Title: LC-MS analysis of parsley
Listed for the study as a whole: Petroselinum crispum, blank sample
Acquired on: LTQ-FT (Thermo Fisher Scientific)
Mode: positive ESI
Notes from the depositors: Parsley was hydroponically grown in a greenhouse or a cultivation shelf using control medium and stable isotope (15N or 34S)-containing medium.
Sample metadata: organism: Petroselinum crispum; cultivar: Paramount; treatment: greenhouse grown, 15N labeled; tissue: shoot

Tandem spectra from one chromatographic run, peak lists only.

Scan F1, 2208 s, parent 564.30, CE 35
189.12	46
233.06	70
321.11	999
482.95	184

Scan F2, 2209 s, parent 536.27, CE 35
321.05	999
322.18	828
339.01	52
340.03	49
482.24	185
482.95	870
483.95	965
500.19	78
501.00	146
501.85	101

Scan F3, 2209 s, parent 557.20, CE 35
394.22	81
395.30	127
521.20	95
539.24	999

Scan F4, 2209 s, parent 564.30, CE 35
232.98	82
321.03	999
482.91	203

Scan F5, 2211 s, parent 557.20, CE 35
394.45	70
395.28	124
521.14	78
539.28	999

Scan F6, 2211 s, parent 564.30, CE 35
188.96	45
232.95	92
321.03	999
483.06	180

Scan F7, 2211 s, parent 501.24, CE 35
167.05	75
253.08	133
263.20	80
270.29	117
275.26	100
321.19	365
332.92	149
339.14	360
351.02	100
397.26	105
426.81	84
439.08	119
464.90	75
483.24	999

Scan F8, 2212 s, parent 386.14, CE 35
212.28	88
223.94	352
264.38	57
266.86	140
269.24	70
273.24	77
302.31	71
314.41	437
322.97	87
340.38	999
341.24	819
350.39	165
367.04	98
368.18	209

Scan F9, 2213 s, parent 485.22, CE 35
146.92	422
162.89	186
222.99	271
304.94	331
308.78	534
320.27	170
320.92	939
323.26	165
338.37	315
339.01	754
355.27	693
431.12	185
449.22	140
467.07	999

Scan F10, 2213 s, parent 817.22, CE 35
287.04	999

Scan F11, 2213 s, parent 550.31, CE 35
297.23	94
371.13	999

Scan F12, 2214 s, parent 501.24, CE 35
167.12	172
253.31	169
335.24	116
339.19	261
340.74	128
351.14	272
369.11	207
413.29	536
439.35	157
465.30	534
467.96	215
470.19	151
483.25	999
484.32	165

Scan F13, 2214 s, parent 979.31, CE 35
287.11	999
849.08	240
934.86	408

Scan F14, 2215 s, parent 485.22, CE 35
146.95	468
163.01	118
223.11	166
303.11	125
305.17	159
308.99	196
320.27	102
320.93	855
338.92	999
355.17	542
421.38	156
441.31	141
466.74	361
467.35	506

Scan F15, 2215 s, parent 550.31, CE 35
297.23	85
371.14	999

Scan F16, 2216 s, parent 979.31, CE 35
287.01	999
311.29	402
494.97	532
763.56	381
803.51	255
817.25	361
847.67	895
853.50	321
947.23	404
961.33	661

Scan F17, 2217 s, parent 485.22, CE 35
146.95	507
163.07	221
223.20	97
305.08	407
308.44	190
309.08	260
320.88	973
323.01	220
338.86	999
355.17	563
449.34	98
462.14	64
466.74	251
467.37	576

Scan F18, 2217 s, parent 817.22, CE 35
287.08	999

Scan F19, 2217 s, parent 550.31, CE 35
297.15	83
371.10	999

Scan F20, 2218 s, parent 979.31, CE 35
652.28	674
736.85	812
803.25	503
813.17	610
935.25	999
943.38	528

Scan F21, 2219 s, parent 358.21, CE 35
340.52	185
341.27	999

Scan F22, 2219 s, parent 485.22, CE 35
145.99	173
146.93	258
163.01	208
235.07	171
305.89	384
320.89	999
322.05	417
323.11	237
338.92	685
339.95	690
341.19	687
356.20	304
467.40	202
468.19	702

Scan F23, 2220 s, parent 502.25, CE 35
191.09	999
209.11	300
352.08	63
352.85	133
484.23	161

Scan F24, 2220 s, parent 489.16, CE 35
147.06	205
163.02	261
164.76	128
177.02	160
234.92	195
326.66	268
327.35	877
335.31	188
341.09	569
342.13	179
343.20	373
445.15	436
453.42	126
471.31	999

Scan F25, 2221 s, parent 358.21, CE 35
341.12	999

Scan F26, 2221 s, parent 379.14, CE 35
171.08	44
277.15	77
321.12	999
361.17	150

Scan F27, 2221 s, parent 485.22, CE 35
146.19	296
147.02	317
147.89	238
235.07	212
289.04	300
306.12	227
320.62	221
321.62	311
324.07	202
335.24	221
338.19	265
339.57	422
341.04	999
467.93	470

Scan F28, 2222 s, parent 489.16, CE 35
144.88	363
149.05	204
163.07	300
234.96	308
296.98	272
326.52	371
327.20	765
341.16	781
342.27	290
343.19	504
349.10	191
357.34	203
445.33	555
471.33	999

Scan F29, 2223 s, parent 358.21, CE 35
341.11	999

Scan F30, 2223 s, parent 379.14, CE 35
321.12	999
333.20	62
361.11	169

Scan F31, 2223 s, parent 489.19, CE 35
147.06	95
163.15	111
311.08	121
323.20	122
327.12	999
341.11	280
342.37	223
343.17	170
357.38	117
431.23	94
443.14	93
445.16	197
453.32	118
471.23	578

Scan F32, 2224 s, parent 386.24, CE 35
323.17	58
341.11	999

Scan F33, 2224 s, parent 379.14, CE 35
276.98	54
321.17	999
361.09	116

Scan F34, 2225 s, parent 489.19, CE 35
147.01	98
234.98	120
277.15	74
297.25	72
309.15	84
311.20	122
327.24	999
335.26	77
341.17	273
342.03	104
343.15	112
357.34	81
445.14	128
471.17	479

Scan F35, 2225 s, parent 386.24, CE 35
322.99	56
341.13	999

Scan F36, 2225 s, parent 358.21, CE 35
340.52	226
341.41	286
342.19	999

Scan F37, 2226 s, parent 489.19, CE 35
149.01	89
295.15	132
297.03	108
313.28	111
323.06	110
327.17	999
335.17	93
341.11	454
343.21	163
357.22	131
445.24	309
470.68	102
471.30	510
477.37	88

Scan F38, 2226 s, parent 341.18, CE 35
102.99	356
133.06	397
147.02	288
176.98	162
190.97	227
207.00	216
221.02	139
235.07	916
239.17	75
253.13	116
279.00	69
295.06	472
297.14	70
323.05	999

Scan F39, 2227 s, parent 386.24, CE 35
323.05	56
341.14	999

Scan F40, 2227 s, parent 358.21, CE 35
340.54	200
341.45	313
342.27	999

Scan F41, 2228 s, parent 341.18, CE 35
102.92	416
133.11	352
147.02	272
177.02	148
190.98	259
207.06	216
221.06	137
235.07	926
239.19	68
253.05	118
278.97	82
295.07	491
297.14	57
323.02	999

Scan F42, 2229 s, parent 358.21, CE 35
340.44	143
341.30	247
342.13	999

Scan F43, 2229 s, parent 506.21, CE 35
299.15	145
324.18	112
327.21	699
375.37	591
418.75	222
446.20	261
447.44	214
461.66	128
465.39	999
470.19	160
476.17	151
488.16	525
489.13	234
506.30	401

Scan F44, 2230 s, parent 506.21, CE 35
309.23	193
325.28	119
327.19	353
375.11	307
424.34	148
425.35	212
433.11	209
446.26	83
459.63	128
463.37	97
465.42	576
474.08	163
488.54	999
499.29	231

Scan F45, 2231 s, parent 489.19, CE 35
310.61	122
311.28	509
327.28	599
328.25	999
342.19	128
343.29	69
409.04	84
430.32	65
437.44	87
454.57	92
455.33	114
472.13	264
473.00	67
480.35	95

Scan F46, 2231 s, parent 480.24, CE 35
317.07	461
318.16	999
319.27	80
349.23	48

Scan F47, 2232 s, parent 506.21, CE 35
146.12	364
327.00	731
330.37	722
374.21	477
432.95	499
445.44	350
446.27	814
453.13	354
465.25	596
468.71	955
474.42	553
475.23	890
488.11	999
489.11	344

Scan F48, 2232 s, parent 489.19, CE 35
224.13	108
295.17	110
309.22	66
310.84	529
311.55	229
327.07	548
328.14	999
335.12	116
341.95	75
408.92	65
427.42	84
455.17	69
471.41	84
472.40	352

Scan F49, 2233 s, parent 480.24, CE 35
317.09	337
318.12	999
349.21	62
462.21	41

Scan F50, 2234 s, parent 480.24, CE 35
317.12	399
318.08	999
319.22	45
349.26	50
462.26	51

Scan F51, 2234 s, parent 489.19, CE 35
147.09	80
265.24	109
276.99	279
295.12	86
310.53	186
311.25	895
327.21	964
328.23	999
360.18	105
400.29	129
436.90	105
444.23	74
472.18	310
472.95	119

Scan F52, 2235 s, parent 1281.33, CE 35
793.06	422
1104.43	982
1263.28	999

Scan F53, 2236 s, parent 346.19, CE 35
147.04	444
147.88	437
149.03	689
165.02	999
166.14	702
167.12	291
183.29	537
261.46	196
273.99	221
300.03	277
311.27	553
317.13	274
328.26	777
336.84	528

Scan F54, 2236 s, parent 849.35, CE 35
667.34	76
701.34	79
719.34	149
785.44	96
787.40	87
795.23	61
802.50	97
803.41	526
812.51	60
813.35	232
820.31	110
821.36	648
830.50	243
831.33	999

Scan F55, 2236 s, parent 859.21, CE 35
271.25	140
287.19	695
329.45	115
431.31	212
433.18	340
449.11	293
517.02	122
535.10	835
610.92	186
629.31	166
696.58	302
697.23	999
727.05	174
841.11	220

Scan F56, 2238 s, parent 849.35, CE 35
643.23	41
683.25	51
701.36	79
719.33	112
785.43	78
787.25	89
795.27	42
803.32	447
805.35	42
813.35	221
820.62	81
821.38	513
831.26	999
832.39	57

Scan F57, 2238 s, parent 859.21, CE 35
287.17	809
329.30	106
413.00	89
433.15	249
449.14	611
534.97	597
649.12	96
681.44	134
697.04	999
725.30	88
727.32	126
808.91	90
811.57	96
841.40	197

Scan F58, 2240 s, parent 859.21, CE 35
287.15	421
317.37	78
328.97	252
431.18	446
433.18	91
449.19	492
473.12	123
535.18	676
611.23	198
679.36	199
697.07	999
727.12	550
729.24	72
771.30	81

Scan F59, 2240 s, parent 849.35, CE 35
477.16	42
625.42	49
643.24	46
667.39	58
683.35	48
701.44	52
719.29	109
785.26	96
787.41	53
803.36	447
813.28	268
821.32	634
831.28	999
832.28	59

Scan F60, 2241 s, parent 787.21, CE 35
287.08	999

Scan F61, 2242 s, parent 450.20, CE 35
166.97	536
270.36	178
287.48	113
288.12	182
317.25	171
318.27	999
326.10	236
373.15	283
396.95	475
406.32	157
414.51	268
415.22	196
432.24	634
441.46	198

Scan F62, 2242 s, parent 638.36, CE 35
459.30	999

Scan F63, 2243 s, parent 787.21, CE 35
287.07	999

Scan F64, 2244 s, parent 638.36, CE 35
459.19	999

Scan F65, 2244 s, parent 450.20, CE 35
167.06	999
172.97	114
225.08	141
276.82	155
287.25	191
288.11	178
318.07	433
373.18	340
379.20	235
397.16	959
414.60	481
415.36	167
432.33	374
433.15	462

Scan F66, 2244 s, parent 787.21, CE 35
287.07	999
288.07	547

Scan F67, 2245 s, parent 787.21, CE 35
287.08	999

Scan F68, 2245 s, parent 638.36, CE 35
459.21	999

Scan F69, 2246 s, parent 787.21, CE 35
287.03	999
288.07	455

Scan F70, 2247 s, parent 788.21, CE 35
287.09	999
288.08	441

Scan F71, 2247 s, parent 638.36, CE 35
315.12	65
459.22	417
460.29	999

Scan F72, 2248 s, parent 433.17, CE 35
221.26	114
271.17	999
349.23	949
351.57	111
363.02	175
371.22	134
374.22	191
375.34	369
389.26	223
401.22	118
405.22	279
406.40	227
414.45	169
415.21	858

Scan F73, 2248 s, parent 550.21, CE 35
262.95	92
301.08	104
333.10	100
370.60	150
371.21	838
377.03	999
387.23	91
394.52	123
419.20	475
420.21	632
469.28	137
515.14	220
532.32	534
533.05	175

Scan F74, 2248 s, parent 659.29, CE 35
461.39	41
497.28	379
641.28	999

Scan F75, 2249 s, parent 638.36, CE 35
459.13	472
460.29	999
477.25	72
603.41	47
619.38	43
621.40	192

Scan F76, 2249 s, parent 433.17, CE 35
217.98	166
270.20	223
271.12	491
349.04	972
351.22	198
360.98	175
373.21	350
375.64	410
378.26	263
387.37	171
391.47	176
405.04	791
415.29	999
420.78	175

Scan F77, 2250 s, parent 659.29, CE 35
461.07	88
497.30	546
526.77	50
543.22	41
615.16	46
641.22	999

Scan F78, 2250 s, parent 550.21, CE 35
233.30	70
301.11	70
371.25	450
377.16	999
387.55	68
388.29	80
394.65	170
419.20	233
420.15	308
469.29	119
489.31	92
515.02	199
531.25	74
532.44	249

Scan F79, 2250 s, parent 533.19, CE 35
282.46	212
285.21	518
317.42	83
339.02	108
353.10	123
357.30	382
371.15	103
401.14	127
454.43	99
475.51	137
489.19	146
501.08	84
515.25	999
516.42	97

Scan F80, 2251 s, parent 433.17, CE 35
157.03	119
166.78	134
271.14	267
295.16	365
337.27	117
343.35	110
349.22	505
377.11	191
389.17	210
391.50	108
405.23	305
406.31	97
415.06	999
415.80	147

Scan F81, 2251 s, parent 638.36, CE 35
459.24	298
460.34	999
621.14	88

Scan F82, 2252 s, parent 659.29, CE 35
479.44	50
497.20	487
498.34	46
501.48	54
641.27	999

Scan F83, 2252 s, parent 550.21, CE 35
342.13	125
371.14	513
373.09	87
377.10	999
394.64	259
419.30	208
420.15	160
433.66	73
497.31	71
514.95	124
531.33	133
532.12	280
532.73	218
541.28	94

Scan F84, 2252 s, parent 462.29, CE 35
445.22	999

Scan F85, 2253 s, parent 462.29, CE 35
445.19	999

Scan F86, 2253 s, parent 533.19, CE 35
263.07	218
285.18	610
317.21	105
325.24	128
357.41	168
391.38	104
436.21	128
452.44	118
455.21	128
475.34	107
497.26	110
501.12	157
515.24	999
532.81	126

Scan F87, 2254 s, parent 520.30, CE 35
341.15	999

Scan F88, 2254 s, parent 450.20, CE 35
167.11	140
271.06	85
288.95	284
305.11	81
360.09	143
367.23	78
397.94	80
405.26	204
407.14	95
415.32	90
421.47	102
432.69	175
433.35	999
442.08	100

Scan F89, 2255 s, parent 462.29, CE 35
445.20	999

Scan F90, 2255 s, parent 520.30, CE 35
341.17	999

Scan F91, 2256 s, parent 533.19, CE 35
263.08	71
282.21	89
285.12	306
293.10	65
317.28	68
325.26	95
353.14	109
472.26	65
475.08	80
485.24	92
497.40	97
501.19	103
515.24	999
524.47	77
